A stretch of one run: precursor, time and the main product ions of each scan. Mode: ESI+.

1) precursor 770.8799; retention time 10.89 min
# ++++ [60-100%]
226.9507
# +++ [25-60%]
362.9231
# ++ [5-25%]
90.9814, 158.9647, 209.0816, 227.9456, 235.1422, 242.9298, 261.0775, 279.0968, 288.1574, 305.1770, 306.9464, 313.1384, 330.1410, 332.1547, 335.2231, 348.2093, 399.4019, 422.2503, 430.9140, 480.5350, 483.2874, 498.9028, 566.8073, 593.4579, 605.3992, 624.8629, 634.8801, 652.4586, 700.4609, 700.9509, 702.8575, 746.0735, 767.4887, 768.6052

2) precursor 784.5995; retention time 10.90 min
# ++++ [60-100%]
279.0854, 346.1637, 726.4935, 729.5196
# +++ [25-60%]
226.9506, 233.0712, 251.0948, 261.0812, 297.1511, 300.1550, 318.1767, 328.1539, 330.1555, 347.1703, 362.9166, 505.2545, 554.3456, 565.3004, 614.3636, 617.4044, 666.4713, 674.4700, 727.4921, 730.5319
# ++ [5-25%]
207.0990, 285.1674, 310.1386, 323.1701, 361.1548, 502.2482, 556.8820, 615.3709, 621.3456, 667.4729, 667.7214, 677.4341

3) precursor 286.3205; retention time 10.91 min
# ++++ [60-100%]
284.2961
# +++ [25-60%]
155.0661, 215.8908, 218.0484, 220.9321, 222.0784, 259.2003, 268.3071
# ++ [5-25%]
284.3279

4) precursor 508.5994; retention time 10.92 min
# ++++ [60-100%]
226.9461, 270.3122, 371.1662, 424.8949, 505.3477, 506.5248
# +++ [25-60%]
239.1516, 253.1038, 268.3116, 284.3286, 352.8979, 413.2794, 414.7778, 442.2913, 443.3173, 489.2574, 506.3211, 506.3703, 506.4241

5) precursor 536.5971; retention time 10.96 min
# ++++ [60-100%]
226.9536, 284.2945, 478.5307
# +++ [25-60%]
193.9719, 199.0916, 200.9493, 252.8628, 270.3165, 282.3119, 284.2677, 285.2968, 301.8148, 321.8766, 328.1735, 336.9327, 370.3278, 370.8987, 398.3530, 400.3456, 400.9989, 417.8429, 428.8416, 438.4774, 471.7718, 482.5138, 492.5639, 506.0157, 520.5760, 532.9488, 534.3394, 534.3992, 534.5259, 534.5710

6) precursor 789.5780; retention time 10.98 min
# ++++ [60-100%]
233.0818, 279.0855, 729.5266
# +++ [25-60%]
261.0756, 297.0941, 677.4286, 786.5079, 786.5845, 787.5250, 787.5778
# ++ [5-25%]
147.0944, 158.9632, 219.0752, 226.9512, 234.0910, 235.0939, 242.9261, 251.0913, 262.0733, 269.1047, 279.0344, 280.0883, 281.0821, 294.9414, 346.1634, 352.8978, 378.9169, 393.1591, 515.8893, 519.3716, 615.3784, 617.4081, 678.4387, 679.4476, 730.5160, 785.5390

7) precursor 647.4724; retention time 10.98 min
# ++++ [60-100%]
226.9537, 423.2034, 535.3262
# +++ [25-60%]
107.9686, 216.9301, 236.0470, 252.8642, 326.8917, 347.2823, 360.3279, 362.9164, 363.9296, 379.9534, 383.2814, 385.7440, 424.2059, 442.9234, 444.8545, 447.6733, 447.9142, 447.9681, 465.8173, 494.5762, 496.3438, 498.9277, 509.7796, 536.3240, 577.3621, 582.8698, 643.6778, 645.1148, 645.3474, 645.4229, 645.5005
# ++ [5-25%]
227.0663

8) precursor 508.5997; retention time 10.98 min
# ++++ [60-100%]
100.0720, 158.0693, 158.9648, 218.0719, 226.9503, 242.2826, 256.2659, 281.2829, 285.2858, 287.1309, 292.1811, 308.9063, 315.1993, 336.7926, 349.2025, 435.1379, 439.2410, 440.1508, 441.2956, 460.5575, 469.8033, 471.7854, 475.3195, 492.5488, 493.5587, 502.7179, 505.3284, 505.5086, 506.1911
# +++ [25-60%]
306.8893, 371.1599, 506.3359, 506.5534

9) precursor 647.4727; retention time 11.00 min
# ++++ [60-100%]
226.9557, 535.3286
# +++ [25-60%]
146.1160, 158.9668, 242.9149, 298.3056, 305.1678, 320.8621, 349.1763, 378.8997, 423.1905, 425.1901, 430.9081, 442.8754, 477.4217, 515.8773, 517.3126, 536.3244, 537.3287, 563.3691, 567.9937, 609.4977, 610.5201, 611.9304, 644.7911, 645.8022
# ++ [5-25%]
143.0457, 249.9096, 306.8877, 307.1248, 311.2894, 312.8469, 388.8537, 401.1269, 510.9169, 644.4727

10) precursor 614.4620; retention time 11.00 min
# ++++ [60-100%]
390.1905, 502.3200, 503.3080, 611.4252
# +++ [25-60%]
121.0765, 242.9304, 255.9805, 355.0593, 509.5638, 583.1819, 611.1953
# ++ [5-25%]
132.9934, 169.9652, 200.9524, 203.1079, 226.9485, 240.0880, 252.8773, 301.0549, 315.2098, 330.1635, 335.2201, 356.1203, 357.0707, 358.0710, 362.2722, 372.1788, 402.9706, 431.2813, 433.7191, 447.2564, 500.3065, 504.3149, 612.3607, 612.4206, 612.4592

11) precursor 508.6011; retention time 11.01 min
# ++++ [60-100%]
226.9523, 235.1335, 318.0181, 328.3794, 506.5677
# +++ [25-60%]
158.9612, 174.1263, 210.1135, 227.0079, 229.1841, 264.2875, 274.2543, 371.1839, 376.1726, 381.1957, 397.2382, 404.8785, 439.1447, 440.1673, 466.4918, 471.7939, 475.2412, 486.1760, 487.8230, 505.3271, 505.5016, 506.3611, 506.4193, 506.4537, 506.5134

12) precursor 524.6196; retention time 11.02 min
# ++++ [60-100%]
522.5969
# ++ [5-25%]
320.8631, 480.5134, 481.5080, 522.4187
# + [0-5%]
95.0828, 144.9850, 184.8903, 249.0922, 252.8760, 254.8863, 270.3151, 282.8438, 330.9088, 332.8631, 351.9673, 367.3736, 390.8578, 406.9234, 456.8481, 464.5100, 465.3276, 471.2875, 482.5123, 488.8390, 515.9271, 520.3730, 520.6210, 521.3645, 521.5857, 522.2980, 522.3661

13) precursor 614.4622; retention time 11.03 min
# ++++ [60-100%]
502.3117
# +++ [25-60%]
390.1848, 503.3206, 612.1819
# ++ [5-25%]
158.9608, 193.0585, 221.0863, 226.9539, 227.8092, 240.0894, 273.1316, 281.0525, 285.0168, 286.0072, 301.0677, 306.8912, 308.3153, 338.1342, 356.0757, 391.1900, 393.3918, 446.2485, 447.2605, 447.3910, 466.5218, 498.9452, 502.4882, 577.8449, 582.9128, 610.6725, 611.3464, 611.4169, 611.4602, 612.2333, 612.4348, 612.9173

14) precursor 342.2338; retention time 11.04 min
# ++++ [60-100%]
340.3574
# ++ [5-25%]
107.9701, 175.9567, 340.1234, 340.2514
# + [0-5%]
70.9062, 105.0499, 124.0820, 135.0555, 158.9587, 159.9816, 176.9423, 181.0668, 186.0470, 188.9053, 190.9078, 193.0641, 204.9928, 212.9531, 227.9744, 264.2551, 272.9770, 273.1414, 275.0822, 275.8842, 276.9272, 287.1240, 290.1671, 299.8785, 301.1516, 301.9154, 305.3138, 306.0446, 319.9303, 321.0812, 335.9383

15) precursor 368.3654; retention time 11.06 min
# ++++ [60-100%]
282.3141
# +++ [25-60%]
308.3294, 326.3414
# ++ [5-25%]
93.0674, 125.0927, 130.0945, 144.0996, 167.2054, 172.1725, 184.8862, 185.8895, 233.0749, 249.1643, 252.8732, 268.2939, 282.2782, 283.3182, 284.3170, 318.9875, 326.1039, 327.3449, 328.7508, 349.3483, 366.2451
# + [0-5%]
198.1870, 275.9773, 299.1964, 312.3118, 358.8029

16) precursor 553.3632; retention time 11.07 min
# ++++ [60-100%]
497.2758, 498.2800
# ++ [5-25%]
268.2982, 282.3183, 320.8564, 338.3793, 352.8264, 352.8975, 436.4837, 439.2573, 441.2127, 442.2102, 494.5669, 499.1717, 499.2858, 500.2973, 550.5962, 550.6337
# + [0-5%]
199.1282, 200.9494, 216.0982, 226.9581, 237.0906, 254.2825, 271.0665, 272.1554, 347.9611, 348.8229, 388.8456, 415.1057, 491.8619, 508.5696, 515.2947, 518.2891, 538.3164, 550.3925

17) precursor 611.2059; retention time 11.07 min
# ++++ [60-100%]
502.3109
# +++ [25-60%]
200.9482, 355.0638, 503.3184
# ++ [5-25%]
122.0595, 130.1580, 149.0413, 158.9655, 200.0589, 207.0379, 222.0840, 226.9628, 227.0887, 229.1176, 242.9302, 276.1195, 281.9473, 284.1639, 285.0032, 299.0527, 301.0547, 336.9228, 341.0313, 341.1857, 350.2137, 356.0676, 357.0708, 390.1910, 400.9872, 404.9183, 413.0848, 418.9920, 446.2381, 472.8966, 557.1224, 574.3241

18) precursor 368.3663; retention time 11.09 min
# ++++ [60-100%]
282.3146, 326.3398
# ++ [5-25%]
120.0687, 157.8361, 198.9536, 268.2975, 283.3183, 308.3318, 309.3372, 324.3515, 325.3020, 327.1136, 327.3395, 360.7120, 366.0309, 366.3643
# + [0-5%]
114.0954, 128.0704, 143.0881, 184.8901, 235.9116, 269.3057, 283.3484, 284.2939, 284.3251, 296.2903, 298.3021, 321.8580, 324.3187, 326.2467, 327.0021, 328.3278, 329.3672, 331.8351

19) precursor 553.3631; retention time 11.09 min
# ++++ [60-100%]
497.2772
# +++ [25-60%]
498.2769
# ++ [5-25%]
282.3109, 441.2151, 499.2785, 508.5400, 550.6172, 551.5800, 551.6180
# + [0-5%]
140.9582, 180.0768, 226.9471, 235.9574, 240.2784, 254.2822, 284.9285, 285.0226, 357.3784, 377.9916, 384.4654, 385.1501, 394.2476, 407.2754, 408.8071, 442.2149, 443.8940, 444.9009, 450.7593, 477.5593, 490.7489, 493.5658, 497.1315, 500.2797, 538.3182, 543.8922, 551.8354

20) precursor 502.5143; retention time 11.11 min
# ++++ [60-100%]
184.8910, 226.9515, 227.9552, 500.5251
# +++ [25-60%]
158.9634, 200.9462, 230.9343, 242.2819, 250.1041, 253.8762, 264.1316, 279.2697, 292.8407, 296.8629, 302.1395, 320.8625, 321.8655, 322.9304, 340.3181, 343.2321, 362.9194, 381.9490, 388.8540, 389.8557, 406.0918, 407.1915, 435.8303, 454.7022, 457.2563, 460.2188, 468.7846, 494.2828, 499.0003, 499.3265, 500.3705, 500.6006

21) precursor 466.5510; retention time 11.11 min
# ++++ [60-100%]
226.9471, 252.8815, 464.3224
# +++ [25-60%]
107.9662, 242.2912, 287.3089, 301.2303, 334.1780, 335.0007, 356.3298, 400.3172, 427.3298, 445.4599, 449.7842, 451.4741, 463.4134, 464.4082, 464.5245

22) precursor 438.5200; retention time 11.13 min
# ++++ [60-100%]
214.2519
# +++ [25-60%]
186.8977, 226.9573, 242.2981, 270.9881, 319.1016, 364.1537, 371.1646, 393.7869, 414.9764, 435.3083, 435.3456

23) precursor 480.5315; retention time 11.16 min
# ++++ [60-100%]
228.2298, 256.2611
# +++ [25-60%]
158.9609, 201.0881, 208.9529, 226.2203, 226.9522, 227.7885, 229.2350, 247.0713, 254.2897, 256.3058, 256.9562, 257.2620, 257.3136, 270.3144, 271.2735, 284.3002, 285.2944, 312.3266, 331.7281, 369.3873, 393.7044, 400.3905, 414.2515, 414.2879, 439.4710, 462.4906, 465.4786, 477.3465, 477.4877, 478.2346, 478.2882, 478.4088, 478.5074, 478.7818

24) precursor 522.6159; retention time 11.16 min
# ++++ [60-100%]
480.5138, 519.3685, 520.3673
# +++ [25-60%]
270.3126, 320.8695, 520.5826
# ++ [5-25%]
158.9619, 184.8896, 187.8978, 218.9489, 228.2333, 228.9645, 231.9435, 252.8793, 252.9616, 256.2744, 268.3053, 271.3260, 284.2820, 294.1511, 301.1659, 312.6819, 317.1496, 321.8668, 334.1648, 352.8011, 388.8571, 430.4434, 437.1627, 457.8456, 464.5238, 481.5142, 498.3328, 506.5276, 519.2241, 520.8443

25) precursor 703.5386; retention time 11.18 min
# ++++ [60-100%]
591.3882
# +++ [25-60%]
158.9627, 226.9514, 430.9127, 479.2631, 592.3904, 701.4982
# ++ [5-25%]
72.9434, 159.9717, 161.0964, 191.1223, 274.0305, 276.1828, 302.1509, 322.2773, 336.9279, 362.9260, 362.9813, 405.1873, 417.2120, 434.2971, 461.2532, 462.2446, 480.2616, 481.2774, 487.3357, 488.3115, 495.5551, 498.9074, 517.3162, 566.8888, 593.3959, 640.4565, 669.4688, 700.0909, 700.4827

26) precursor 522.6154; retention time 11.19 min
# ++++ [60-100%]
320.8672, 480.5147, 520.3727, 520.5795
# +++ [25-60%]
182.8944, 184.8890, 200.9582, 270.3196, 282.3087, 364.9367, 377.8346, 456.9872, 481.5322, 488.8394, 519.3628
# ++ [5-25%]
127.1514, 185.8898, 216.9214, 226.9388, 228.2061, 243.9522, 250.8829, 267.9923, 293.2607, 295.2202, 410.4281, 480.9510, 510.5441, 519.2615, 520.6578, 520.8076

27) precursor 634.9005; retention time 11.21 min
# ++++ [60-100%]
226.9521, 430.9167
# +++ [25-60%]
362.9256
# ++ [5-25%]
66.0550, 90.9827, 146.1232, 158.9655, 267.1685, 270.2809, 282.2718, 294.9386, 350.2037, 363.9255, 364.9327, 379.0075, 428.9453, 429.2256, 431.9185, 473.3430, 492.5512, 498.8300, 498.8994, 499.3680, 499.9285, 500.8767, 512.5649, 524.5703, 534.6418, 545.7990, 563.3599, 566.8845, 567.5103, 568.9288, 632.0991, 632.4368, 632.4921

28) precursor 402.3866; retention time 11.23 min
# ++++ [60-100%]
150.0863
# +++ [25-60%]
117.0569, 119.0854, 132.0792, 133.0841, 150.1075, 151.0922, 158.9512, 171.0671, 198.0625, 201.8788, 265.9596, 283.2723, 284.2713, 286.0559, 288.7991, 333.0082, 356.7966, 385.3607, 400.3021

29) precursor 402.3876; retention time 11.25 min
# ++++ [60-100%]
150.0914
# ++ [5-25%]
105.0683, 117.0612, 119.0854, 120.0909, 132.0798, 133.0932, 135.0023, 150.1180, 156.1360, 158.0817, 226.9553, 235.1152, 267.1033, 285.1983, 343.2219, 366.8169, 382.2534, 384.4042, 399.0489, 399.2382, 400.2116, 400.3816

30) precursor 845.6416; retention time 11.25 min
# ++++ [60-100%]
279.0870
# +++ [25-60%]
161.0962, 189.0916, 207.1011, 226.9490, 233.0782, 261.0768, 297.0949, 298.0993, 480.8851, 674.4509, 705.5293, 786.5941, 843.5894, 843.6795, 844.0890
# ++ [5-25%]
106.9535, 163.0802, 185.0060, 235.0981, 252.0978, 268.9312, 352.9052, 369.2604, 417.3066, 430.9018, 561.3238, 564.5176, 618.0077, 634.8738, 662.3748, 676.7529, 694.8168, 729.5386, 760.8192, 777.6046

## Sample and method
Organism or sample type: Cyanobacteria
Mass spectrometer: maXis
Preparation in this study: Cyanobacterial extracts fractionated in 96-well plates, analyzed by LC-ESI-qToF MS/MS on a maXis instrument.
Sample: method: LC-ESI-qToF MS/MS, maXis
Title: Cyanobacteria
